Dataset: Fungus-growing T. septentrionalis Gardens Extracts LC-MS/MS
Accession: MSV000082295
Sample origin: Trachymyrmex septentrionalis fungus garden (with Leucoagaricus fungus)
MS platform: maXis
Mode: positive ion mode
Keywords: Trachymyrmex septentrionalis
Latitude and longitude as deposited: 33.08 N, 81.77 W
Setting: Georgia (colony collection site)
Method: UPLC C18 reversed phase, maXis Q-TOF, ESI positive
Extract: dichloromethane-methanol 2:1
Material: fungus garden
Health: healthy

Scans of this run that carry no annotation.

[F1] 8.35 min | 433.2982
164.9873:476  165.9876:48  166.9796:45  171.0202:49  173.1302:45  178.9698:42  179.0022:999  179.9991:135  180.9807:346  194.9965:517  196.9758:103  197.0144:396  198.0126:112  198.9928:367  199.9920:76  200.9878:48  210.9938:182  212.9808:55  213.0075:359  214.0115:77  214.9886:265  215.9862:137  216.9888:47  229.0044:464  230.0045:134  230.9900:86  231.0174:48  232.9915:47  247.0195:77  249.0810:155  263.1003:81  265.0734:54  266.0794:69  267.0882:111  281.1117:67  433.2993:141

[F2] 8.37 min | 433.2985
129.0703:34  164.9855:333  165.9857:78  173.0946:38  179.0022:999  180.0004:134  180.9823:231  181.9817:61  183.9982:39  194.9962:595  195.9974:97  196.9782:116  197.0142:456  198.0117:34  198.9888:183  199.9942:43  200.9900:61  210.9909:168  211.9887:44  213.0072:529  214.0078:60  214.9849:330  217.0019:55  229.0016:565  230.9929:64  231.0173:48  232.9990:88  247.0142:139  249.0784:170  251.0490:59  252.0492:39  263.0923:39  265.0772:32  267.0912:76  281.1050:75  433.2978:74

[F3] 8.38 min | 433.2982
153.1290:36  164.9871:482  165.9856:166  166.9841:35  172.9950:46  179.0006:999  180.0012:101  180.9808:203  181.0003:103  194.9966:426  195.9992:71  196.9760:106  197.0104:342  197.9771:77  198.0170:56  198.9909:289  199.9904:74  210.9899:286  211.9923:60  213.0061:440  214.0126:86  214.9858:222  215.9868:77  216.9990:95  229.0023:465  229.9998:56  231.0024:44  232.9963:63  247.0110:89  249.0770:125  251.0481:108  263.0905:55  267.0883:58  283.0925:56  297.1038:42  433.2949:115

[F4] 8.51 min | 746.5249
117.0916:766  157.1239:153  175.1331:994  176.1364:228  184.0721:642  184.1009:95  185.0804:137  186.1271:224  215.1449:133  233.1743:999  244.1691:227  255.1588:225  283.1129:95  291.2187:345  292.2165:100  313.1966:263  315.2157:96  352.3642:169  379.2283:112  389.2482:130  413.2715:191  447.2900:145  448.2989:96  487.3265:189  601.5148:573  602.5244:835  603.5329:671  604.5280:400  661.4509:168  663.4949:151  685.4699:242  686.4957:219  687.4842:108  719.4973:163  744.4611:352  744.5316:131

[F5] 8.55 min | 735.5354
99.0798:29  101.0937:41  101.1195:20  108.0863:31  115.0766:119  116.0770:21  117.0905:999  118.0949:69  137.1071:48  157.1220:62  159.1339:20  164.0036:21  175.1329:585  176.1396:44  184.0707:27  204.1521:52  215.1652:26  233.1718:383  234.1779:60  251.1815:19  283.1556:18  291.2182:71  308.1570:21  309.2280:38  310.2282:20  349.2547:71  413.2632:31  465.3362:19  483.3467:25  575.5157:34  576.4977:30  597.4850:21  732.8077:18  733.4058:24  733.5422:202  735.5455:35

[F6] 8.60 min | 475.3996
97.1043:104  98.0249:91  121.0121:760  122.0142:105  135.0098:100  137.0080:688  153.0042:269  154.0006:103  155.0182:291  156.0174:162  164.9859:86  171.0152:999  172.0202:114  193.9855:92  198.9942:115  205.1011:72  205.1156:105  221.1021:86  223.1167:126  230.2005:80  232.1313:73  232.9981:133  239.1178:100  243.1779:110  249.0706:92  251.0438:70  362.2294:84  389.2633:73  391.3067:79  436.3224:80  458.4023:75  459.3946:140  472.3911:88  473.2841:73  473.3236:73  475.3968:108

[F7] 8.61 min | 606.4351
109.1038:112  145.0351:69  161.1329:85  173.1295:139  187.1513:117  189.1293:197  190.1202:149  201.1637:72  216.1368:104  217.1234:436  218.1271:178  220.1013:67  235.1368:169  236.1343:119  237.1288:71  241.1949:77  258.1457:333  259.1501:153  276.1622:999  277.1616:294  294.1701:73  304.1475:88  322.1656:393  323.1693:101  336.1804:506  337.1791:106  364.1779:85  383.1855:99  434.2855:327  435.2900:99  489.3643:137  494.3122:123  559.4512:77  603.4261:123  603.4705:156  606.4316:417

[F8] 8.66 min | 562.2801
108.0929:16  132.0815:21  173.1355:14  177.1266:16  181.0987:13  182.9907:12  189.1283:45  191.1463:19  227.1042:13  231.1724:18  233.1544:51  247.2068:999  248.2115:127  250.2167:13  251.0486:31  251.1310:13  283.1693:16  300.0550:32  316.0883:13  337.2518:15  339.2347:34  340.2304:12  351.2110:13  356.1155:90  358.1088:13  369.3841:13  381.2831:25  395.2976:58  396.3116:15  443.4245:13  506.2115:34  507.5790:12  508.2240:20  559.4458:20  560.4265:19  562.2729:245

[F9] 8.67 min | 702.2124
149.0469:86  167.0537:77  184.0730:51  207.0295:79  223.0636:385  224.0645:119  225.0433:165  226.0407:35  267.0000:245  267.9974:48  281.0523:271  282.0506:63  285.0081:226  286.0113:82  287.0042:36  297.0840:52  299.0614:470  300.0614:81  301.0563:56  341.0180:333  342.0219:72  343.0142:63  355.0687:999  356.0705:280  357.0685:191  359.0281:282  360.0344:62  361.0293:71  371.1014:161  372.0982:48  373.0935:48  429.0891:191  430.0909:75  431.0859:64  445.1143:66  699.4557:40

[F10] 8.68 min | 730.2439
105.0703:254  113.1341:232  118.0775:220  147.0641:234  167.0484:216  184.0694:504  204.1315:218  209.1223:195  223.0598:775  239.0943:281  262.1524:212  279.1776:216  285.0115:201  299.0651:283  339.3262:250  340.9785:189  341.0145:409  342.0201:309  343.2835:199  355.0766:999  356.0721:238  357.0609:399  359.0306:582  360.0208:230  371.0992:533  430.1045:275  432.0802:222  565.3223:189  573.4891:342  575.5049:507  589.5605:323  590.5258:242  727.4664:232  727.5380:271  727.9723:405  728.4859:340

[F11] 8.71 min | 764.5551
97.0663:27  99.0820:48  109.1045:41  115.0747:107  117.0910:755  118.0934:86  119.1065:34  135.1070:26  137.1063:45  146.1095:60  157.1221:64  159.1402:32  166.1216:29  173.1200:67  175.1323:999  176.1379:47  184.0723:96  215.1644:27  233.1723:580  234.1782:92  239.2332:30  251.1923:33  291.2138:110  292.2155:38  309.2185:46  349.2546:33  350.2721:32  367.2703:62  407.2913:31  575.5008:273  576.5032:365  577.5087:193  578.5037:28  705.4990:41  727.4885:33  762.5036:47

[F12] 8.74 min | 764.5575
108.0857:33  115.0766:166  117.0915:993  118.0919:51  137.1052:49  157.1225:76  159.1367:28  173.1175:47  175.1338:999  176.1378:79  184.0756:173  204.1552:46  233.1748:519  234.1778:71  251.1812:68  289.1942:37  291.2145:141  292.2134:52  309.2304:55  337.2682:26  349.2547:71  355.0697:28  367.2606:29  407.2978:46  425.3052:49  465.3304:25  523.3599:30  575.4998:241  576.5032:224  577.5106:72  579.3526:23  705.4964:53  705.5354:23  706.5001:46  761.5396:41  762.5386:51

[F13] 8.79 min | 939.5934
107.0504:21  127.0398:15  149.0634:24  268.1992:13  327.1516:17  332.1868:13  391.1370:13  410.3134:13  415.1769:33  435.1722:14  471.2375:23  472.2446:42  473.2412:39  519.3515:14  527.2908:43  528.2835:15  528.3171:29  529.2990:18  574.5013:14  582.2365:27  621.3157:13  637.3117:13  639.3141:22  676.3445:18  677.3510:20  677.4004:15  693.3874:15  694.3625:34  713.5192:15  731.4305:15  732.4203:15  774.5295:15  911.6052:14  936.6489:13  937.5242:20  939.5951:999

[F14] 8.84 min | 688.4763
117.0875:20  157.1216:22  174.1285:19  225.0410:21  228.0907:23  244.1320:31  249.1037:21  251.0933:37  262.1447:29  278.1402:22  288.1113:24  290.1362:105  306.1368:23  308.1488:133  309.1501:18  355.0641:20  359.0268:27  372.1415:18  401.2402:20  404.2010:29  460.2744:19  513.3788:19  514.3130:27  516.3232:44  517.3328:35  572.3860:21  574.3323:24  576.3491:105  577.3660:21  626.4330:24  628.4522:176  629.4515:104  629.5188:19  672.4712:19  686.4608:131  688.4739:999

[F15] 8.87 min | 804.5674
117.0910:903  118.0972:68  157.1042:61  157.1242:77  159.1412:101  173.1213:83  175.1336:999  176.1367:66  186.1270:129  215.1430:156  233.1729:624  234.1749:60  255.1608:230  291.2148:293  313.1985:109  331.2061:112  349.2504:74  389.2536:141  429.2768:63  447.2957:111  471.2390:95  473.2522:57  487.3209:205  505.3335:136  506.3284:71  545.3507:71  561.3561:67  603.4072:69  635.4583:56  679.4579:55  720.4936:55  777.5292:105  795.5255:87

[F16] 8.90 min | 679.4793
99.0800:123  108.0835:42  115.0770:115  151.1485:41  157.1211:999  158.1245:110  159.1378:84  175.1288:75  184.0741:74  215.1651:360  233.1749:52  234.2209:150  255.1556:116  273.2070:76  293.1898:39  313.1974:51  345.1720:38  353.2307:84  371.2379:85  372.2404:77  411.2734:92  421.2793:68  429.2786:160  430.2879:58  469.3184:76  483.3750:52  487.3241:162  488.3171:66  500.4842:70  519.3611:66  586.4255:38  603.4046:54  643.4402:86  676.5138:39  677.4505:49  677.5103:74

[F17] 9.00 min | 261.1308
123.0534:130  151.0937:84  175.0702:76  183.9954:57  184.1084:88  191.1050:112  193.1163:30  259.1920:100  261.1338:999

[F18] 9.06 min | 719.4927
149.1368:14  157.1247:59  194.2014:13  221.2268:13  223.8378:12  228.1343:12  233.1766:22  234.1701:13  235.1575:22  239.2396:12  275.2001:12  293.1992:12  313.2731:13  323.1928:17  353.2267:21  362.2354:14  371.2525:14  372.2517:15  392.3014:16  429.2901:17  430.2873:13  454.2897:12  545.3810:12  575.3387:14  575.5013:156  576.5101:90  577.5263:17  578.5365:12  579.3623:21  621.4887:13  641.3365:12  698.5379:13  715.5417:16  717.4834:14  717.5314:35  719.4891:999

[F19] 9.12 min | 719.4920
97.0651:26  115.0762:31  123.1188:37  135.0428:38  140.0606:40  157.1215:37  215.1618:28  230.1515:32  233.1749:56  263.2360:72  264.2445:26  268.0580:27  277.1596:27  283.2844:32  296.3045:29  313.2695:47  344.2548:26  347.2876:27  348.1448:26  378.9427:29  447.3839:28  453.2192:31  454.2658:26  465.2911:25  468.2291:30  487.3394:41  575.4219:25  575.5027:213  576.5087:218  577.5189:64  579.3673:29  593.3789:42  600.5068:25  621.4509:28  661.4658:46  719.4903:999

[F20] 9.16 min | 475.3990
104.9836:89  105.0100:59  113.0438:47  118.9997:110  121.0137:999  122.0132:129  137.0086:958  138.9914:83  139.0723:56  141.0595:83  146.1136:52  149.1231:44  153.0014:205  154.0040:179  155.0195:229  157.0015:86  160.0749:59  167.9906:54  171.0134:582  171.0540:57  172.0162:290  173.0096:103  188.9907:44  191.1983:57  205.1078:139  207.1792:46  221.1012:72  223.1171:136  239.1068:77  251.0570:97  307.0396:48  373.3022:53  391.2928:63  392.3110:76  457.3828:46  473.3510:62

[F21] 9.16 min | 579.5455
121.1071:93  137.1345:75  149.0427:90  150.0478:64  151.0541:83  163.1466:68  206.1960:67  224.9886:144  239.0034:151  280.2582:172  281.2425:127  281.2954:304  282.2782:925  283.2861:133  295.2711:284  296.2554:812  296.3098:86  297.2577:181  299.3038:290  300.3092:87  308.3000:83  309.3271:179  310.0852:79  310.3113:999  311.3132:183  313.2796:222  324.2878:359  325.2912:170  327.3315:121  341.3150:122  379.3194:68  395.1649:62  561.5530:66  576.5129:65  577.4745:103  579.5463:175

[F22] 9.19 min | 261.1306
152.1033:211  184.0948:263  185.1024:146  202.1335:95  205.1212:112  246.1095:53  261.1318:999

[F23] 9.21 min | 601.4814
110.0744:66  117.0937:55  124.0177:49  124.1084:61  133.0969:58  163.1460:75  175.1220:52  177.0883:44  178.9960:69  179.9941:96  197.0125:69  197.0540:63  210.1308:48  210.1945:51  213.0074:55  216.0005:48  229.0000:118  233.1740:46  263.0938:67  264.2501:61  265.0890:48  267.0922:74  282.2954:55  308.2920:91  319.2136:80  337.2330:53  346.2904:48  348.2403:52  356.3177:92  356.3512:49  411.3632:180  412.3772:66  418.2089:68  435.2310:46  482.4142:63  601.4809:999

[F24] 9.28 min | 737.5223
99.0826:112  117.0915:104  157.1218:728  158.1184:83  215.1644:507  233.1729:154  239.0880:216  255.1535:110  257.1031:123  263.2353:96  273.2005:197  274.2094:132  276.2649:197  283.1124:141  299.0609:84  304.1141:102  353.2294:120  371.2387:249  429.2805:195  434.3129:100  469.3057:99  527.3508:112  558.5273:91  567.3362:113  597.4832:260  598.4863:111  599.4941:150  603.4114:85  604.4188:99  623.3903:101  679.4338:128  733.4745:182  734.4962:235  734.5146:271  735.5087:999  737.5121:351

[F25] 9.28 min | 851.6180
108.0858:37  115.0750:80  117.0116:32  117.0904:989  118.0943:49  130.0857:41  137.1089:70  173.1174:44  175.1327:999  176.1372:83  204.1514:36  229.1129:37  233.1740:599  234.1772:127  235.1839:37  251.1895:61  262.1951:62  263.1973:36  291.2134:231  305.1497:35  309.2311:39  328.0069:34  347.2461:47  349.2572:58  352.1754:41  356.0669:43  367.2686:38  371.0995:64  372.1024:34  407.2974:89  408.2950:44  425.2502:37  465.3435:47  483.3791:33  523.3831:38  849.5671:74

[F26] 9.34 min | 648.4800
135.0753:162  137.0622:114  175.0417:111  190.1206:206  192.1418:113  193.0484:220  211.0623:413  212.0631:309  212.1504:117  229.0728:356  245.1194:257  246.1196:146  257.2294:121  263.1287:123  268.1334:156  281.0516:116  286.1465:999  287.1419:256  294.1336:319  303.2292:124  304.1519:536  332.1495:160  350.1578:350  351.1661:276  363.1713:234  378.2261:310  379.2264:166  434.2870:250  463.2984:108  475.3033:296  477.3112:128  490.3502:302  535.3267:186  536.3688:119  537.3647:132  587.4221:153

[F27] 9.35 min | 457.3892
121.0135:788  122.0132:230  133.0992:97  137.0076:554  138.9867:255  139.0204:89  153.0060:481  154.0013:106  154.9898:103  155.0201:181  161.0642:107  163.0517:95  165.0734:99  171.0145:999  172.0142:351  173.0057:95  176.0681:73  203.0932:86  205.1134:165  208.1146:69  231.1183:72  239.1130:110  259.1406:67  268.0291:122  271.2361:55  275.2346:96  329.2155:56  330.2196:59  330.2728:75  345.2425:53  360.2112:58  370.2810:108  436.2209:115  440.3890:138  454.4436:70  455.3068:71

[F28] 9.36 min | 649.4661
115.0759:36  167.0701:36  167.1392:29  177.0876:27  188.1068:49  190.1228:35  192.0572:33  201.0933:29  211.0562:37  213.0745:180  214.0741:55  222.1609:50  229.0623:31  286.1434:133  304.1562:28  332.2260:31  350.1559:30  351.2669:37  365.2020:49  406.2242:41  407.2124:29  413.3111:28  423.1792:43  425.2156:61  434.2564:28  462.2903:28  480.3730:28  481.2267:31  535.3261:90  536.3573:52  537.3367:184  538.2964:30  538.3576:65  539.3344:29  647.4499:320  649.4636:999

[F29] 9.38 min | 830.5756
117.0995:21  125.0854:20  138.0536:25  174.1166:20  222.1706:22  236.0297:94  270.1400:31  277.1077:31  288.1679:31  290.1696:26  304.1526:20  306.1690:21  316.1497:30  334.1638:156  335.1720:48  350.1529:20  352.1697:22  353.1703:25  359.2128:23  415.2367:26  428.7859:22  546.2982:27  575.6989:24  658.4246:99  659.4411:26  718.4504:41  719.4644:40  754.4907:36  755.4139:21  755.4971:36  756.5067:43  770.5507:252  771.5562:68  772.5678:36  828.5624:52  830.5743:999

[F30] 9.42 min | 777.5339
99.0976:31  115.0740:26  116.0701:43  157.1250:71  158.1237:32  159.1199:24  173.1199:24  177.1153:21  184.0781:32  206.1354:25  215.1635:38  225.1089:23  225.2232:60  235.1576:30  263.2353:25  267.0022:24  279.2362:28  296.1823:34  297.1183:21  322.2284:30  340.9837:23  357.0688:21  371.2461:21  386.2744:22  430.0836:24  561.4852:671  562.4908:410  562.5909:21  563.4898:65  575.7901:24  719.5071:58  720.5167:32  774.5199:80  775.0536:52  775.5368:78  777.5339:999

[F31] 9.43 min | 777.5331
99.0826:30  116.0695:37  119.0883:21  157.1246:65  167.0708:14  177.1627:16  196.0354:17  207.1462:15  225.2220:38  236.1578:15  251.1910:17  281.0442:19  331.2517:19  337.2639:17  355.0690:24  371.1176:20  371.2485:27  429.2886:21  446.1230:19  483.3454:15  561.4861:498  562.4897:313  563.4966:63  575.5103:51  577.5043:19  580.3637:17  586.3892:22  591.5135:14  663.4045:15  719.5326:16  720.5134:16  721.5476:14  774.5170:16  775.0479:22  775.5161:24  777.5350:999

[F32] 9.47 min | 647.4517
123.1199:104  151.1385:93  153.0538:83  165.0539:88  188.0602:83  193.0525:118  195.0725:92  211.0589:264  212.9877:80  213.0689:88  217.2017:78  249.1228:83  251.0578:89  257.2331:145  286.1474:110  319.2517:105  362.3428:83  363.2000:79  378.3268:74  406.2200:76  423.2319:91  423.9947:121  434.2946:119  475.3075:202  477.3331:113  481.2798:98  535.3161:406  536.3374:236  550.4791:74  587.4243:164  588.4255:75  589.4169:73  628.4927:83  630.5756:90  645.5393:73  647.4531:999

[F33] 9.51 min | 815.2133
147.0657:120  149.0447:184  167.0563:113  207.0320:56  221.0847:313  222.0865:56  225.0445:129  239.0947:418  240.0976:53  241.0923:47  266.9991:100  281.0521:382  282.0542:85  283.0460:67  285.0093:173  286.0092:47  287.0081:40  299.0626:455  300.0622:86  326.9657:67  341.0175:202  342.0189:60  343.0142:51  355.0699:999  356.0688:324  357.0671:180  359.0284:240  360.0253:66  400.9813:68  415.0352:128  416.0366:45  417.0302:43  418.9928:57  429.0904:66  599.4990:125  600.5010:62

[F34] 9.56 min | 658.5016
112.1233:9  145.1092:10  161.0639:11  163.1528:9  175.1184:8  190.1218:10  199.0261:9  221.0470:8  225.0726:6  227.1020:7  235.1480:7  272.1210:7  289.2142:6  290.2103:7  312.0951:8  322.1305:8  326.1648:9  346.0653:7  416.2414:22  432.2408:18  433.2133:8  434.2525:53  435.2587:26  501.3105:6  544.3591:22  545.3249:9  546.3046:16  546.3750:248  547.3776:71  547.9548:7  548.3820:30  599.9618:9  648.3274:6  653.5686:9  656.4828:63  658.5003:999

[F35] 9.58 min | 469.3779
119.0753:119  121.1047:134  135.1130:154  137.0168:143  141.0964:230  163.0623:132  166.1259:176  179.1448:134  186.0527:150  223.0365:141  246.1306:83  252.2320:94  254.2467:127  287.1779:622  287.2758:92  288.1719:168  289.1809:81  294.3201:90  301.1356:123  367.7917:134  373.3805:138  387.3505:125  408.4276:98  466.2359:139  466.3205:168  466.4097:127  466.4362:183  466.5392:89  467.4535:69  469.3790:999

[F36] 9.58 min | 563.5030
97.0926:135  109.0967:157  111.1143:190  123.1154:224  137.1433:217  163.1435:297  164.1495:150  165.1308:160  165.1596:140  170.1507:124  179.1268:122  179.1788:125  189.1561:155  203.1477:184  225.0302:150  233.1909:177  243.2123:169  245.2174:244  251.0463:999  262.2492:358  263.2361:167  280.2468:155  282.2947:144  283.2833:149  310.3093:256  339.1712:164  377.1895:342  378.1889:182  449.2875:214  452.1984:137  497.4099:129  503.3468:135  504.3277:169  561.3349:271  561.4059:632  563.4958:139

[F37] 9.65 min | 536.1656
96.0827:151  97.1015:176  137.0951:104  161.0255:126  167.0540:187  199.9634:117  207.0314:187  223.0629:111  225.0446:122  240.1810:121  247.1514:131  262.8649:109  265.0149:111  267.0756:111  275.8155:116  281.0539:999  282.2766:313  283.2768:181  285.0050:114  289.7845:128  294.1460:116  299.0612:836  299.3129:131  301.2200:118  309.1015:108  318.7939:250  341.0107:129  355.0702:114  360.0385:150  361.7999:266  363.7955:221  379.7909:205  403.3051:109  415.0389:209  516.3664:132  519.4091:126

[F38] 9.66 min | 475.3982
96.0921:86  112.9983:290  119.0022:70  121.0138:590  122.0124:209  123.0102:115  135.1180:66  137.0106:583  138.9975:61  151.1535:73  153.0042:431  155.0168:497  155.0367:124  155.0681:108  156.9948:87  157.0221:58  158.1513:57  171.0134:999  172.0152:115  172.9970:79  173.0357:67  178.1692:65  203.0250:67  205.1043:118  223.1160:96  307.1059:79  330.2970:58  353.2633:62  373.2776:66  391.2632:63  391.3107:64  421.3412:57  472.3787:82  473.3675:105  473.4342:106  475.3960:176

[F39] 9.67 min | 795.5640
99.0794:165  115.0809:103  136.0961:106  145.0901:105  157.1229:999  173.1484:125  175.1295:88  176.1161:85  177.1179:263  206.1422:258  215.1657:165  221.0800:79  233.1742:101  235.1659:80  236.0333:153  260.1432:93  273.1966:90  321.1188:81  331.2424:240  366.1170:85  371.2379:307  399.3207:106  408.3131:106  411.2735:109  429.2826:181  469.3084:151  487.3225:240  527.3544:148  545.3820:107  603.4193:142  626.4183:88  630.4961:81  792.5883:188  793.5164:81  793.5988:115  793.6290:146

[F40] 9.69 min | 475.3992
112.9963:137  120.0020:158  121.0127:999  123.0412:206  133.9672:109  137.0072:788  137.1348:120  138.0099:150  149.0219:181  153.0050:593  155.0161:248  156.0215:98  161.1309:128  168.9942:128  171.0119:998  173.0857:120  175.0801:130  196.9760:175  205.1023:164  205.1946:219  206.1105:103  217.1123:112  221.0949:105  223.1106:226  224.1145:208  240.1125:150  240.1474:111  255.1025:122  391.3075:454  391.9511:103  425.4267:109  457.3533:123  472.3284:136  473.3781:214  473.4324:150  475.3928:641
